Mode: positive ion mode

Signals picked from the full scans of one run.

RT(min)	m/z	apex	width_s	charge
11.58	505.264	3.1e1	5	-
11.58	336.274	2.9e1	6	-
11.58	403.153	9.1e0	5	-
11.59	111.525	3.4e1	21	-
11.59	186.977	2.7e1	6	-
11.59	241.894	1.5e1	4	-
11.60	452.248	1.9e1	4	-
11.60	111.987	1.0e1	8	-
11.61	469.129	1.1e1	4	-
11.62	488.261	3.1e1	3	-
11.62	117.960	9.1e0	3	-
11.63	101.074	1.1e1	6	-
11.64	101.083	1.0e1	6	-
11.64	571.268	7.5e0	3	-
11.65	337.283	3.0e1	5	-
11.65	144.989	1.0e1	4	-
11.66	579.303	4.1e1	3	-
11.66	155.007	2.2e1	5	-
11.66	568.250	1.2e1	4	-
11.67	471.259	1.9e1	9	-
11.68	158.973	3.6e1	7	-
11.68	619.285	1.3e1	5	-
11.69	115.971	2.9e1	14	-
11.69	529.268	1.3e1	4	-
11.69	125.970	7.1e0	3	-
11.69	139.995	4.0e1	8	-
11.69	633.210	1.8e1	3	-
11.70	182.985	3.7e1	8	-
11.70	158.967	3.2e1	8	-
11.71	507.285	3.4e1	5	-
11.71	112.521	1.9e1	8	-
11.71	111.989	1.4e1	4	-
11.71	165.999	1.2e1	5	-
11.71	102.509	7.1e0	5	-
11.72	537.314	3.5e1	4	-
11.72	532.350	2.4e1	6	-
11.72	128.958	2.2e1	11	-
11.72	241.893	1.9e1	5	-
11.72	138.981	8.1e0	7	-
11.72	117.967	8.1e0	5	-
